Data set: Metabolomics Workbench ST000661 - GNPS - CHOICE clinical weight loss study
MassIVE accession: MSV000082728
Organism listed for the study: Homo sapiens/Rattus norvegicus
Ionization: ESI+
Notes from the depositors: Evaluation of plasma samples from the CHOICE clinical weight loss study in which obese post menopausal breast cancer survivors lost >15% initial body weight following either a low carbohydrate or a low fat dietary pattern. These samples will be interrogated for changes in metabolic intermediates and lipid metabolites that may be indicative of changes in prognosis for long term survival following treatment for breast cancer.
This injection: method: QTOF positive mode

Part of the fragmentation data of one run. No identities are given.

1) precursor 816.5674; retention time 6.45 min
184.0737 -> 46; 389.3071 -> 8; 443.3153 -> 2; 522.3824 -> 3; 560.3701 -> 3; 629.5510 -> 4
630.5464 -> 4; 631.5585 -> 43; 675.5345 -> 100; 758.5703 -> 8; 796.6019 -> 2; 813.9730 -> 3

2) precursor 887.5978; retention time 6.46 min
184.0760 -> 12; 260.0845 -> 11; 293.2117 -> 13; 341.3025 -> 13; 577.4460 -> 34; 627.5117 -> 9
627.5337 -> 57; 655.5657 -> 100; 659.4568 -> 41; 841.6841 -> 19; 869.6360 -> 37; 869.6613 -> 30
869.6879 -> 17; 887.5900 -> 65

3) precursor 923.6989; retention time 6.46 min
277.2154 -> 2; 293.2102 -> 3; 515.4089 -> 2; 611.4722 -> 2; 613.4848 -> 7; 627.4682 -> 1
629.4813 -> 8; 641.4451 -> 4; 643.4597 -> 15; 799.5705 -> 3; 805.5955 -> 2; 887.6715 -> 2
905.6884 -> 30; 923.6970 -> 100

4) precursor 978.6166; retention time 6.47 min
184.0736 -> 11; 277.2169 -> 4; 531.4012 -> 4; 533.4197 -> 3; 613.4784 -> 5; 615.5018 -> 8
631.4955 -> 4; 784.5853 -> 100; 785.5840 -> 5; 809.6349 -> 4; 909.7190 -> 9; 925.7106 -> 5
943.7066 -> 5; 978.6160 -> 23

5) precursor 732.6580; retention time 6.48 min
86.0987 -> 3; 125.0005 -> 6; 184.0737 -> 100; 185.0759 -> 35; 714.5986 -> 8; 730.2855 -> 6

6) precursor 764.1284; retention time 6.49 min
125.0008 -> 22; 166.0620 -> 10; 184.0739 -> 100; 184.8539 -> 9; 185.0779 -> 4; 239.2387 -> 5
258.1120 -> 4; 419.2495 -> 4; 478.3177 -> 5; 496.3387 -> 19; 551.4960 -> 5; 551.5200 -> 6
579.5369 -> 19; 734.5671 -> 61

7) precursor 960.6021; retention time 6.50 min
184.0733 -> 16; 526.3308 -> 3; 615.4905 -> 4; 616.5111 -> 2; 625.5145 -> 5; 630.4791 -> 2
631.4937 -> 5; 645.4609 -> 2; 766.5735 -> 100; 907.6915 -> 8; 907.7220 -> 5; 925.7010 -> 10
942.7272 -> 7; 960.5972 -> 24

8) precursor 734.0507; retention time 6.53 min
125.0000 -> 5; 184.0735 -> 100; 185.0768 -> 21; 186.0783 -> 10; 478.3294 -> 2; 715.6004 -> 4
732.2129 -> 4; 732.2451 -> 3

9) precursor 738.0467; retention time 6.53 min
86.0977 -> 3; 125.0018 -> 5; 184.0732 -> 100; 185.0775 -> 42; 186.0784 -> 30; 187.0803 -> 4
735.2247 -> 3; 735.2580 -> 3

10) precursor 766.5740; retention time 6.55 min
184.0739 -> 33; 339.2897 -> 9; 625.5195 -> 89; 764.1378 -> 2; 766.5662 -> 100

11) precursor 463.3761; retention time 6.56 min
69.0743 -> 4; 81.0749 -> 6; 111.1167 -> 2; 137.0676 -> 7; 139.0748 -> 7; 177.0927 -> 33
403.3472 -> 28; 445.3698 -> 59; 463.3748 -> 100

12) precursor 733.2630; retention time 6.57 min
124.9993 -> 11; 184.0740 -> 100; 185.0755 -> 17; 185.0907 -> 5; 591.5229 -> 6; 714.5899 -> 12

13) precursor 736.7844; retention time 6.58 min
86.0987 -> 2; 125.0005 -> 5; 184.0740 -> 100; 185.0766 -> 47; 186.0781 -> 22; 734.2408 -> 8

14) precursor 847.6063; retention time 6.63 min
122.0614 -> 3; 184.0746 -> 7; 521.3417 -> 1; 565.3825 -> 2; 581.3330 -> 1; 587.5349 -> 10
587.5668 -> 2; 600.4996 -> 4; 611.5258 -> 3; 615.5107 -> 1; 630.5449 -> 1; 760.5839 -> 20
830.6204 -> 2; 847.6112 -> 100

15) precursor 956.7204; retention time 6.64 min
184.0728 -> 2; 293.2115 -> 22; 629.4778 -> 57; 641.4393 -> 2; 659.4512 -> 40; 761.5884 -> 6
762.5940 -> 20; 799.5754 -> 2; 920.6940 -> 2; 921.6801 -> 41; 922.7060 -> 1; 938.7079 -> 6
939.6907 -> 11; 956.7188 -> 100

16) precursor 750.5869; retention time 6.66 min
361.2733 -> 53; 362.2480 -> 15; 363.2901 -> 9; 364.2606 -> 32; 387.2868 -> 94; 389.3037 -> 32
390.2757 -> 26; 451.3109 -> 14; 453.3252 -> 11; 589.5302 -> 9; 601.5200 -> 57; 609.5202 -> 100
617.5319 -> 8; 715.5461 -> 8

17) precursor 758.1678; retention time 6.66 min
124.9989 -> 3; 184.0729 -> 100

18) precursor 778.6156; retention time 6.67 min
249.2221 -> 5; 277.2155 -> 20; 465.3578 -> 9; 467.3741 -> 33; 479.3484 -> 5; 505.3515 -> 49
589.4793 -> 35; 609.5198 -> 10; 610.5263 -> 6; 637.5368 -> 10; 743.5624 -> 5; 743.5974 -> 10
760.6278 -> 6; 761.5947 -> 100

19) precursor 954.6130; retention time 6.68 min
184.0729 -> 14; 760.5844 -> 100; 954.6120 -> 23

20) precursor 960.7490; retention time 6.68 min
293.2097 -> 7; 545.3885 -> 4; 613.4792 -> 4; 615.4968 -> 13; 631.4899 -> 21; 643.4534 -> 18
783.5736 -> 3; 801.5872 -> 16; 825.6171 -> 4; 891.7023 -> 6; 907.7042 -> 20; 925.7141 -> 23
942.7317 -> 3; 960.7449 -> 100

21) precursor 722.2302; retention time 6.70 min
266.2850 -> 43; 279.2640 -> 29; 311.2560 -> 39; 313.2774 -> 66; 337.2753 -> 100; 364.2859 -> 11

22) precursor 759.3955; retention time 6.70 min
124.9988 -> 7; 184.0728 -> 100; 185.0773 -> 18; 186.0976 -> 2; 465.3531 -> 3; 505.3480 -> 2
613.5124 -> 3; 618.5452 -> 2; 734.5666 -> 3; 741.5571 -> 7

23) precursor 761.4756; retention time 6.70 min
125.0005 -> 4; 184.0739 -> 100; 185.0763 -> 25; 759.1690 -> 7

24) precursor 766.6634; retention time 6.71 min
184.0737 -> 47; 264.2698 -> 6; 339.2891 -> 5; 581.5414 -> 4; 586.5925 -> 2; 625.5184 -> 100

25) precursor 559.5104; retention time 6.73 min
95.0885 -> 4; 119.0879 -> 2; 121.1034 -> 3; 123.1192 -> 3; 133.0980 -> 2; 135.1229 -> 3
149.1311 -> 3; 205.1253 -> 3; 279.2690 -> 18; 293.2129 -> 17; 541.4715 -> 7; 541.5043 -> 3
541.5355 -> 8; 559.5120 -> 100

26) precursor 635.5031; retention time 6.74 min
213.0920 -> 1; 269.1559 -> 3; 283.2008 -> 1; 311.2007 -> 3; 325.2186 -> 3; 327.1924 -> 1
367.2354 -> 2; 369.2066 -> 6; 563.4415 -> 3; 589.4904 -> 2; 599.4728 -> 1; 607.5089 -> 11
617.5002 -> 23; 635.5049 -> 100

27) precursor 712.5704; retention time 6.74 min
261.2206 -> 12; 264.2702 -> 9; 277.2176 -> 17; 313.2742 -> 17; 339.2919 -> 15; 383.3158 -> 46
405.2981 -> 11; 413.2897 -> 29; 421.2929 -> 21; 439.3074 -> 27; 577.5180 -> 100; 589.4838 -> 24
661.5394 -> 18; 677.5431 -> 12

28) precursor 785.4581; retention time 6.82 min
184.0729 -> 100; 185.0768 -> 4; 185.0961 -> 2; 491.3705 -> 5; 505.3319 -> 4; 505.3566 -> 12
524.3764 -> 4; 627.5351 -> 19; 767.5627 -> 15

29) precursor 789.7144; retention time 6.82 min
124.9989 -> 3; 184.0728 -> 100; 185.0757 -> 42; 186.0773 -> 29; 187.0793 -> 4; 604.5337 -> 2
787.1057 -> 6

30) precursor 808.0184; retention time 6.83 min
184.0736 -> 100; 185.0733 -> 39; 186.0753 -> 24; 507.3693 -> 36; 603.5204 -> 16; 786.6044 -> 41
786.6234 -> 9; 787.5910 -> 11; 787.6078 -> 26; 787.6286 -> 5; 788.6470 -> 11; 789.6036 -> 17
789.6301 -> 11; 790.5996 -> 19
